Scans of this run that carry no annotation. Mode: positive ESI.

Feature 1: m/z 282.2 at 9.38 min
mz,intensity
134.0,190
135.1,28
210.1,76
211.1,71
212.2,39
222.1,22
237.1,999
239.0,44
240.0,47
241.0,43
254.0,37
264.2,68
265.4,21
282.1,432

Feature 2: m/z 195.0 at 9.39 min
mz,intensity
57.9,44
88.9,152
133.0,160
135.0,145
138.1,78
149.0,31
151.1,48
152.9,30
153.9,999
159.1,25
163.0,29
166.0,65
177.0,185
195.0,68

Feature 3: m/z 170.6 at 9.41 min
mz,intensity
71.9,107
88.9,999
91.8,22
110.9,23
128.0,29
128.9,23
129.8,57
135.1,29
149.8,83
152.1,29
152.9,69

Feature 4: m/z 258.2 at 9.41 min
mz,intensity
97.1,37
105.8,42
107.0,198
111.1,71
131.2,101
145.8,23
149.1,60
151.9,74
168.1,31
170.0,35
170.9,47
176.1,37
197.3,38
198.9,24
201.2,20
211.9,212
213.1,538
214.2,113
215.1,29
216.1,34
216.9,576
218.2,34
221.6,141
223.0,234
225.8,32
237.0,38
240.0,999
241.1,496

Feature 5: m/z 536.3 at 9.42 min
mz,intensity
167.1,42
176.0,51
202.4,189
281.2,56
307.0,29
308.2,123
309.9,32
353.3,116
354.0,87
371.5,76
372.7,179
375.0,143
379.1,52
392.2,53
395.8,320
398.2,62
424.6,34
430.8,40
457.0,46
477.2,81
478.3,160
484.0,999
492.7,82
501.3,167
518.8,260
519.3,51
520.4,69
527.7,61

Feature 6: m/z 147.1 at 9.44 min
mz,intensity
54.9,258
64.9,40
69.0,75
73.0,329
77.0,229
85.0,217
97.2,255
97.9,99
98.9,251
103.1,38
105.1,383
105.8,857
119.0,543
123.8,35
126.9,354
129.1,256
134.9,999
135.5,625
136.1,579
138.1,203
146.9,427

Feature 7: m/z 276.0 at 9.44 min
mz,intensity
100.2,42
109.2,31
168.2,34
180.1,24
197.2,81
213.1,33
214.2,37
223.2,26
232.2,54
234.3,108
234.9,999
241.0,57
247.7,32
255.6,104
257.1,24
258.1,60
258.8,165
266.6,77
275.6,39
276.3,40

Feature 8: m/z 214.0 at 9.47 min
mz,intensity
88.1,222
94.8,261
119.1,229
120.0,153
123.3,95
130.9,101
136.1,59
137.1,72
139.1,58
140.8,150
151.2,99
155.2,78
157.9,444
163.1,334
167.2,184
167.9,420
171.1,75
172.9,999
175.7,44
178.3,50
179.0,56
186.2,435
193.6,51
195.2,179
196.1,866
197.2,125
204.9,468
214.1,324

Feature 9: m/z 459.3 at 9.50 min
mz,intensity
133.0,730
161.0,29
175.1,81
177.0,999
219.0,105
221.0,420
223.2,146
239.1,86
262.9,38
265.0,494
267.1,51
283.1,274
309.1,562
327.2,339
334.2,31
345.4,62
353.2,261
355.3,34
362.3,31
371.2,974
397.3,40
405.2,41
415.1,600
416.3,33
422.4,35
423.2,53
441.2,280
449.2,34

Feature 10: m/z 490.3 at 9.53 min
mz,intensity
264.9,31
279.2,67
294.6,22
367.1,75
371.3,132
411.0,74
437.1,21
455.2,643
459.3,51
473.2,999

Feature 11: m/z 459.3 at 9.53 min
mz,intensity
132.5,72
133.1,645
134.0,63
175.1,48
177.0,999
178.1,122
221.1,612
222.2,53
223.1,66
239.0,94
265.1,550
282.9,109
309.1,279
310.2,174
327.3,102
334.6,61
353.3,108
371.1,513
372.3,225
378.7,48
397.4,133
415.2,654
416.2,67
441.1,319
441.8,74
442.3,125
443.1,195
443.8,56

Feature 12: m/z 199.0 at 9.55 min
mz,intensity
66.9,142
69.0,345
70.8,81
72.0,115
79.0,176
81.0,297
82.9,762
84.9,79
86.0,232
93.0,324
95.0,322
97.0,521
97.9,94
100.1,220
107.0,402
109.0,105
111.0,228
113.9,185
120.9,348
125.0,194
128.1,213
135.0,132
156.1,109
157.9,852
163.1,142
180.1,83
181.0,251
199.1,999

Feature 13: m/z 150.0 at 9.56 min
mz,intensity
105.8,127
108.9,27
110.0,27
122.0,47
129.4,999
132.0,43
132.8,47
138.3,352
150.2,156

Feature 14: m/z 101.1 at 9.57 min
mz,intensity
54.8,26
58.9,339
60.0,999
72.9,91
82.9,153

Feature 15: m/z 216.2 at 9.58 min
mz,intensity
110.1,30
120.8,26
124.3,29
147.9,42
170.0,155
171.2,160
174.9,460
188.0,49
197.9,999
199.0,898
200.0,35
204.1,86
206.8,116
215.9,339

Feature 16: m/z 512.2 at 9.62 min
mz,intensity
194.9,32
213.1,135
231.0,71
312.1,145
313.0,24
394.0,78
397.2,195
411.1,207
415.0,135
421.9,119
422.6,111
432.4,194
446.7,177
448.8,283
452.0,249
458.3,86
466.3,173
476.1,681
477.1,403
485.1,155
494.0,999
502.8,699
503.3,622

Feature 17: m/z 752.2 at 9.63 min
mz,intensity
275.0,48
284.1,100
305.2,539
386.1,628
402.4,65
451.0,27
458.3,26
467.1,183
488.3,236
502.3,43
519.3,23
550.8,21
568.2,26
569.2,999
571.3,28
650.4,294
668.7,53
671.4,306
690.3,59
692.1,24
699.1,40
708.8,32
712.5,43
735.2,25
737.5,84

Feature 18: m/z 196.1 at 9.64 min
mz,intensity
80.9,42
83.9,52
95.0,34
96.1,49
98.0,69
111.1,107
111.9,90
114.0,94
126.1,119
133.2,81
136.1,42
137.2,51
138.9,67
150.0,62
151.2,102
152.2,55
154.0,353
154.9,999
161.0,280
163.8,50
168.0,59
169.1,35
173.0,46
175.5,113
178.0,298
179.1,190
183.9,131
196.2,279

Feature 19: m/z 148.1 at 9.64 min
mz,intensity
62.1,61
72.0,109
103.9,188
105.9,43
116.1,87
119.9,67
121.0,19
126.8,107
127.6,174
130.1,140
135.9,126
136.9,259
148.2,999

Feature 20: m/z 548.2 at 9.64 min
mz,intensity
235.1,173
275.3,178
288.1,71
293.0,67
313.2,110
345.4,102
352.6,91
353.9,87
355.2,185
357.1,241
398.0,28
405.2,126
430.0,168
433.1,67
460.1,91
466.8,24
477.6,448
491.1,111
504.1,44
513.2,248
515.9,143
526.5,267
529.1,95
530.2,419
531.2,163
538.6,338
539.3,999

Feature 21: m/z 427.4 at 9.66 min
mz,intensity
129.1,608
147.1,106
185.2,106
226.7,53
245.0,79
260.7,45
267.6,90
269.0,999
286.9,447
287.4,38
299.2,53
300.9,45
310.4,72
312.8,51
315.5,48
345.3,102
347.1,41
350.1,90
373.3,38
381.1,59
382.1,83
391.1,188
392.0,37
404.1,112
408.8,94
411.6,45
413.4,62
418.7,82

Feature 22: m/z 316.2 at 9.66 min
mz,intensity
93.9,156
123.1,172
133.1,227
150.1,665
161.1,233
175.0,107
177.0,136
186.9,475
192.0,225
197.3,203
199.1,150
203.2,183
204.9,168
213.1,546
227.2,113
229.1,591
231.1,380
258.3,103
260.2,124
269.1,999
270.2,151
271.1,229
275.0,220
280.0,102
281.1,198
288.0,464
298.2,685
316.1,859

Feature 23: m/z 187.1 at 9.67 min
mz,intensity
66.9,22
80.8,24
88.0,150
95.0,34
96.9,268
115.0,317
125.0,367
126.9,25
128.0,22
135.8,63
137.0,47
141.1,45
141.9,26
142.9,481
144.2,43
145.8,999
150.9,27
158.9,58
163.8,157
165.9,81
169.0,961
170.0,75
174.9,34
178.4,26
187.3,110

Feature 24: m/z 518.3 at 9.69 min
mz,intensity
177.3,50
207.0,39
221.1,38
235.0,31
253.1,32
278.2,22
295.0,31
311.3,25
323.2,140
341.0,43
357.0,40
366.9,97
385.2,23
416.4,22
417.0,39
427.0,57
434.2,48
446.8,24
447.5,38
455.1,98
460.9,34
472.6,114
473.1,999
482.7,30
486.4,38
499.7,81
500.3,59
501.0,142

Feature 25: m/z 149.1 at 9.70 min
mz,intensity
56.9,35
59.0,15
73.0,195
80.9,112
90.9,20
93.1,24
97.4,24
103.3,91
104.0,31
106.0,36
107.0,85
111.2,47
116.9,138
119.0,21
120.9,523
124.1,32
127.9,771
128.7,132
130.9,545
137.5,69
148.9,999

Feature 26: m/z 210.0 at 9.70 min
mz,intensity
68.9,40
97.0,40
116.2,27
127.2,182
133.9,29
140.0,88
146.3,95
147.1,106
152.3,40
154.2,213
164.1,70
165.2,68
168.1,62
168.9,999
174.0,156
177.0,40
180.3,75
187.1,265
189.3,77
191.2,159
192.1,394
192.7,143
193.3,118
194.2,234
194.8,90
198.4,54
201.1,25
210.1,564

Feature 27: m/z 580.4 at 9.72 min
mz,intensity
175.0,22
183.0,45
221.0,55
244.9,80
265.2,61
267.3,40
271.3,35
289.1,80
310.3,68
333.2,91
347.9,23
349.2,98
353.4,106
376.5,37
395.0,34
397.0,21
415.4,34
421.2,27
439.0,137
441.2,97
464.9,60
489.3,43
526.6,321
527.1,999
541.4,37
544.8,51
562.2,452
563.2,43

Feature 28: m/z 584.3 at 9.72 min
mz,intensity
209.2,73
227.0,36
264.7,88
334.1,24
398.1,68
456.2,44
458.1,145
463.9,38
487.5,143
492.7,135
493.3,41
501.8,195
509.4,186
513.2,62
519.8,46
524.8,71
527.1,53
534.2,24
542.9,55
552.0,34
562.3,36
567.4,999
571.5,34
575.2,46
582.2,111

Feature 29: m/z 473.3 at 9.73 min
mz,intensity
146.8,234
177.2,250
184.1,214
231.3,292
235.0,182
265.1,318
278.4,145
279.1,504
284.3,175
295.2,156
297.3,295
320.5,397
327.3,158
341.2,529
355.3,220
367.2,123
371.3,505
385.1,338
393.0,148
413.0,413
414.3,534
420.2,271
427.2,832
428.1,193
432.3,336
435.4,260
454.3,467
455.1,999

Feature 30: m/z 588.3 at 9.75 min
mz,intensity
199.1,245
229.1,180
265.1,173
343.4,244
355.0,176
373.1,536
382.3,134
390.2,172
390.9,404
391.5,94
408.2,23
430.4,88
433.3,170
457.0,26
463.4,44
468.4,58
527.6,488
534.3,100
535.0,684
538.0,97
543.4,599
546.7,245
551.6,125
552.6,999
553.3,306
569.3,24
570.3,630
571.1,27

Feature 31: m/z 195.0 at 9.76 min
mz,intensity
58.0,42
88.9,87
133.0,95
135.1,158
135.9,28
137.9,92
149.2,38
151.2,29
152.9,55
153.8,999
159.0,24
166.1,48
174.5,26
176.1,31
176.9,143
195.0,64

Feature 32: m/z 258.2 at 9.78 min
mz,intensity
128.0,31
144.1,41
145.0,52
156.0,40
164.2,58
170.0,51
171.2,97
174.1,50
198.1,35
200.1,47
212.0,130
212.5,121
213.1,214
214.1,222
216.9,500
217.4,49
218.3,106
220.9,50
221.9,137
228.0,182
236.1,41
237.6,73
239.3,202
240.2,999
241.1,825
246.5,162
249.6,123
258.4,100

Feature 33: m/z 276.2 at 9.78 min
mz,intensity
88.1,31
106.0,21
172.1,25
189.1,40
199.6,29
213.0,30
230.1,47
231.0,174
232.3,22
234.4,69
234.9,990
236.0,35
240.1,254
241.0,144
252.5,108
253.1,33
257.1,32
258.1,999
259.1,236
266.4,42

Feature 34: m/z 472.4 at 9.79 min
mz,intensity
223.1,45
244.3,60
261.1,68
271.1,319
271.9,36
283.9,115
302.2,64
327.2,127
342.2,83
355.0,308
358.0,271
380.1,306
386.9,98
398.0,464
399.3,139
419.2,231
426.2,411
427.0,999
427.5,199
428.2,881
429.3,412
431.3,489
434.7,350
437.4,711
443.6,256
454.2,891
455.7,465
463.8,335

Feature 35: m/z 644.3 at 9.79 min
mz,intensity
279.3,50
285.8,219
328.3,304
429.4,713
444.4,261
446.9,175
506.1,101
528.3,173
555.0,205
560.4,143
581.2,49
591.0,247
599.1,224
599.8,162
608.1,114
608.8,999
616.0,293
617.0,94
622.1,110
626.3,641
627.0,50
636.2,77

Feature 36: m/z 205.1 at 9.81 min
mz,intensity
75.0,54
87.2,58
95.1,41
107.1,57
112.9,93
115.0,44
118.0,426
131.2,68
132.0,60
135.2,109
137.1,65
142.9,61
147.0,34
149.1,418
152.0,61
158.9,158
159.7,79
160.8,424
163.5,160
176.9,74
184.5,100
186.9,999
188.1,263
189.1,49
190.0,148
193.3,646
196.5,191
205.1,589

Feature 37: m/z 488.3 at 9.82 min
mz,intensity
303.2,23
327.2,146
339.3,24
353.2,42
368.1,23
370.9,21
371.4,41
394.4,50
434.4,32
435.0,999
452.4,63
453.0,321
460.9,21
470.3,27
471.2,32

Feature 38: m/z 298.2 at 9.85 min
mz,intensity
131.3,20
138.3,21
170.2,31
211.0,47
212.3,32
236.1,76
237.1,50
238.3,32
239.2,34
242.3,26
243.1,61
245.2,21
253.2,64
253.9,21
256.9,119
262.0,70
263.1,111
266.3,30
270.4,53
280.2,164
281.1,999
289.3,27
298.5,26

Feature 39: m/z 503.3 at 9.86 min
mz,intensity
160.8,34
175.2,109
177.0,999
179.1,26
195.2,40
219.0,100
221.0,430
223.2,54
239.0,33
239.5,27
264.9,296
267.0,105
278.7,41
283.2,166
309.0,299
327.1,216
353.2,204
371.2,250
388.0,40
391.0,30
397.1,310
415.1,397
415.6,41
441.1,74
444.9,23
459.2,589
485.1,241
486.1,53

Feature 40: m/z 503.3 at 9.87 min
mz,intensity
177.0,184
178.1,45
221.2,85
222.1,65
235.0,91
260.2,24
263.1,31
268.3,59
310.3,54
323.0,78
327.4,43
351.1,36
363.3,34
366.9,31
371.3,48
373.0,37
385.4,85
398.3,52
416.3,139
432.8,25
441.1,165
458.1,30
460.3,45
463.0,27
468.1,100
469.3,32
486.0,141
487.2,999

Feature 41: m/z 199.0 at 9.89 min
mz,intensity
66.9,146
68.8,328
71.0,71
71.9,140
73.8,59
79.0,151
80.9,333
83.0,573
84.0,98
86.0,214
93.0,291
95.0,304
96.9,629
100.0,144
107.0,350
108.9,76
110.9,275
114.0,148
121.0,331
125.0,163
128.2,180
135.0,102
156.1,79
157.9,550
163.1,104
180.1,60
181.0,140
199.2,999

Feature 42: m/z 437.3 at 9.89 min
mz,intensity
295.2,24
307.1,26
310.4,28
378.7,24
391.2,223
392.0,999
400.9,24
405.2,28
419.1,173
428.3,45
428.8,24
437.6,28

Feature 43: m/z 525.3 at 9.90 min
mz,intensity
184.1,170
185.2,101
229.9,49
280.3,28
296.2,207
297.9,53
326.1,152
328.1,180
347.0,182
368.3,78
372.9,151
395.2,132
409.4,137
439.5,16
451.2,220
467.6,200
490.9,47
507.9,92
508.8,426
509.4,18
525.4,999

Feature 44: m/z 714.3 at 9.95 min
mz,intensity
304.1,72
319.2,33
368.1,64
378.1,53
397.9,30
400.9,50
417.1,75
419.3,74
435.3,57
482.2,36
500.2,999
519.3,93
532.6,28
538.2,100
554.0,430
564.3,996
577.6,27
582.2,673
601.6,48
603.5,23
611.1,207
621.5,257
639.0,300
639.7,254
678.0,108
678.5,64
696.3,399

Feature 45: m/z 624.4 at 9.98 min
mz,intensity
183.0,61
219.3,44
283.2,49
289.2,49
309.3,74
327.2,46
353.3,53
401.3,41
415.3,163
465.0,36
482.9,144
495.7,45
501.8,152
510.3,41
543.5,36
556.2,35
561.2,64
566.8,119
567.3,99
570.4,45
571.1,999
571.6,87
574.3,111
579.1,37
582.9,66
588.2,178
606.1,88
606.9,52

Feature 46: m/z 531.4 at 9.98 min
mz,intensity
237.3,112
269.0,210
369.8,75
400.0,69
415.9,99
416.9,179
447.1,59
452.5,92
470.3,88
473.1,62
477.5,46
493.3,172
495.4,50
496.2,80
501.1,169
509.2,316
513.0,999
522.1,406

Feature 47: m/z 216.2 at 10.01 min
mz,intensity
133.9,27
142.1,36
170.1,56
171.2,119
174.9,227
176.7,23
188.2,31
189.2,37
197.9,999
199.0,240
201.0,37
207.1,39
216.0,298

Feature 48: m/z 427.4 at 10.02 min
mz,intensity
129.0,390
143.1,35
255.0,39
262.3,88
265.3,44
268.2,101
269.0,999
279.0,32
287.1,603
290.8,53
293.3,30
332.9,27
345.4,20
365.1,30
380.9,22
385.8,75
391.1,66
392.2,69
403.6,43
409.2,157
410.0,114
410.8,54
418.0,84

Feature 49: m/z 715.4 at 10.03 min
mz,intensity
326.2,85
368.4,571
444.2,214
468.3,233
574.8,366
651.5,800
683.2,452
697.6,999

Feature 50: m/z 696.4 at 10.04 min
mz,intensity
352.6,135
448.7,114
464.0,356
479.4,119
502.4,195
553.2,43
597.0,66
624.3,396
634.2,124
646.3,329
652.2,90
678.4,395
679.3,439
688.3,999

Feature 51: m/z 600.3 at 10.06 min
mz,intensity
202.1,83
241.2,41
327.2,116
343.4,130
346.4,165
359.2,36
374.5,43
403.3,138
439.0,51
452.1,193
469.1,234
485.2,42
510.4,313
520.1,66
532.4,99
537.3,103
541.0,109
547.3,404
556.1,132
564.8,738
565.5,318
582.1,999
582.7,82

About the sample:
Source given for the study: sea water
Instrument: TSQ Vantage (Thermo Scientific)
Material: surface seawater
Setting: coastal bay, surface water
Method: reverse phase LC, TSQ Vantage SRM, ESI
Study: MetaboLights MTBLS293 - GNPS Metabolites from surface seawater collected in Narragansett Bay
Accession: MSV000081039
